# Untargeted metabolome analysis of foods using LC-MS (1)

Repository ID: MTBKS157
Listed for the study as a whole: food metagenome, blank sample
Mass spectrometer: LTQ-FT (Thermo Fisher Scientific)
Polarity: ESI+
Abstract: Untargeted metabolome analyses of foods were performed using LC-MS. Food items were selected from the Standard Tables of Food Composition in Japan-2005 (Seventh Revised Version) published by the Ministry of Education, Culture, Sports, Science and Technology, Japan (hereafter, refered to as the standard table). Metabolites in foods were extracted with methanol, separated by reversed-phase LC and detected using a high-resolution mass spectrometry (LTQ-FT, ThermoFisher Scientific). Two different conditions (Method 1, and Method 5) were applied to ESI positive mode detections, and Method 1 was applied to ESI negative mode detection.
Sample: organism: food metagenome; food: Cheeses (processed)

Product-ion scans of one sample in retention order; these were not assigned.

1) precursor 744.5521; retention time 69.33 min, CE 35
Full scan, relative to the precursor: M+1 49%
mz,intensity
603.8992,8
604.6981,100
633.1578,3
671.8137,3
679.3768,8
686.3968,4
727.3688,4
728.6080,7

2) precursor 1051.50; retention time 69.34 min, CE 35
mz,intensity
635.2673,11
667.7942,28
734.1002,100
843.2211,12
854.9301,20
856.7225,13
864.2772,12
888.6162,17
893.0017,5
927.2867,9
937.4823,45
998.5989,14
1007.4797,16
1032.6450,47

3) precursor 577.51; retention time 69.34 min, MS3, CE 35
mz,intensity
178.9692,13
237.1520,3
239.4986,12
247.2067,25
265.3535,100
275.2349,6
303.3593,13
321.4709,11
340.5468,5

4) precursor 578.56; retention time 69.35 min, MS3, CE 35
mz,intensity
192.4138,9
239.0844,9
240.0493,10
247.1294,21
265.3342,100
266.3402,4
282.9948,11
321.5609,22
384.8429,6
503.2786,7
504.8939,6

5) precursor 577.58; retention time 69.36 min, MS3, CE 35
mz,intensity
239.1914,32
247.0269,10
265.4104,100
278.3071,39
321.5829,34
503.4111,23

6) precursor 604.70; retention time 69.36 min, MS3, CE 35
mz,intensity
247.2139,44
248.4693,49
265.2503,67
266.5145,100
322.4483,43
340.4921,9
447.8063,27

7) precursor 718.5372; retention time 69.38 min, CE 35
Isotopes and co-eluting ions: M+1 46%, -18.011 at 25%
mz,intensity
577.5756,100

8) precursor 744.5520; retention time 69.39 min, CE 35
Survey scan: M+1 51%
mz,intensity
603.5571,100

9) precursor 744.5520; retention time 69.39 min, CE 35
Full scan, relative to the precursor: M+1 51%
mz,intensity
603.8658,34
604.7291,100
610.8558,6
727.7670,9

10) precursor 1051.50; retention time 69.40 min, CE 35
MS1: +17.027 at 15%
mz,intensity
1009.6951,100

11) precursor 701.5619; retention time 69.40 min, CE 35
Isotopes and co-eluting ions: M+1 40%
mz,intensity
229.2839,7
337.3613,31
364.3466,100
365.3004,34
388.0543,5
393.1831,6
456.0379,3
518.4200,5
527.6115,4
537.2087,6
571.5612,10
573.4838,6
576.6385,4
594.1794,4
615.3790,4
629.3736,12
682.8922,7
683.8586,5

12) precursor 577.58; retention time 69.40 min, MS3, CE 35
mz,intensity
238.9947,15
247.2308,47
265.2759,100
319.3741,17
321.2579,12
503.8271,27

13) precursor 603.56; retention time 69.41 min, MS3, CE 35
mz,intensity
201.2016,6
247.4296,28
265.2155,100
307.4578,3
321.3166,11
529.6487,15

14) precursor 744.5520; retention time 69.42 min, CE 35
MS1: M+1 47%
mz,intensity
603.5664,100

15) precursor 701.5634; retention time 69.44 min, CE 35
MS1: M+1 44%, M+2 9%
mz,intensity
266.1317,5
309.9355,4
326.1008,10
364.3965,81
365.4149,100
388.9194,4
422.3913,5
435.1764,4
456.2667,11
490.1316,8
515.2324,15
525.4797,10
542.8788,3
570.2037,10
580.6859,4
611.3388,16
612.3923,18
624.4349,4
683.3735,57
684.2814,18

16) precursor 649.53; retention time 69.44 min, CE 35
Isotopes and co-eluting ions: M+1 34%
mz,intensity
184.1160,100
185.1501,3
200.0893,10
266.8427,4
351.1603,5
603.0338,4
607.2341,29
631.2695,29
632.0566,7
637.7802,29

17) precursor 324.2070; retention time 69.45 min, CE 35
mz,intensity
268.1181,100

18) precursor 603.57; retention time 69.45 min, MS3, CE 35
mz,intensity
237.4690,6
247.0848,16
252.7966,4
264.7068,11
265.3580,100
303.4905,8
321.4028,25
339.4226,12
529.1620,6
529.8642,4
547.4924,6

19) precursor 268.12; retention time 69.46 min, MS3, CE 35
mz,intensity
212.1557,100
252.1443,5

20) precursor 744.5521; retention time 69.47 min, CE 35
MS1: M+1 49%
mz,intensity
603.6281,100

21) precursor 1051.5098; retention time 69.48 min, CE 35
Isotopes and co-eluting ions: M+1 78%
mz,intensity
326.2629,11
491.5002,20
496.1431,5
534.0203,5
638.1443,5
643.2934,14
735.4326,100
859.3226,10
864.4822,13
887.4343,19
986.8569,5
1035.4562,5

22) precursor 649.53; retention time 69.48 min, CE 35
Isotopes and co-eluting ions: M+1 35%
mz,intensity
184.1283,100
351.3933,8
395.2831,7
397.1251,14
404.7379,12
422.0555,5
453.7338,14
457.3909,12
458.6818,3
491.2369,9
500.5672,5
543.8168,8
545.5372,8
546.8423,9
547.5112,11
563.1063,28
574.2593,15
602.7424,10
603.6484,8
613.1769,6
631.3386,69

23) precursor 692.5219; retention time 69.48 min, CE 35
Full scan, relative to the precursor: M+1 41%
mz,intensity
549.2978,4
551.4659,100
593.5698,4

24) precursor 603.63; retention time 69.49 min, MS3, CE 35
mz,intensity
177.0466,10
221.0298,4
237.0330,32
247.5556,16
265.3101,100
285.4346,13
321.5273,9
339.2513,7
359.4734,8
369.4023,10
374.2759,9
494.0392,8
511.6818,6
529.4032,4

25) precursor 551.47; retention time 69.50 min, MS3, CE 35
mz,intensity
200.7594,58
239.3089,100
266.4099,88
315.5154,61
397.7289,96

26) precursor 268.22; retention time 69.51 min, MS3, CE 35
mz,intensity
212.1304,100
252.2674,5

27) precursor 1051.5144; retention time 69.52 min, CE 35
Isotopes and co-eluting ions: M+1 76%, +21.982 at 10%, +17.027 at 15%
mz,intensity
420.3579,5
453.3130,4
471.1327,3
473.4257,5
491.2559,14
542.4325,8
548.1638,8
562.2979,6
570.2468,5
717.4351,5
733.2692,4
735.4277,100
781.5479,3
788.6595,12
806.4276,23
824.9277,3
869.3772,5
887.6237,44
945.9860,12
1034.1790,17

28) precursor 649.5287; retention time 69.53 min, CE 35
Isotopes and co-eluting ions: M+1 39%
mz,intensity
184.0857,100
323.1046,9
413.0601,6
422.0161,9
435.1980,13
499.2379,14
556.0740,5
557.5506,23
569.4545,6
602.7131,17
603.3382,3
605.9594,9
610.6613,27
631.7372,20
639.0240,13
640.9512,18

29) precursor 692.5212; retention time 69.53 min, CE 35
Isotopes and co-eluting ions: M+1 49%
mz,intensity
551.0319,20
551.6904,100
674.3269,5

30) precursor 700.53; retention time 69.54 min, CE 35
mz,intensity
337.3406,17
364.3589,100
661.4164,3
677.1157,5
682.6219,13
691.4991,3
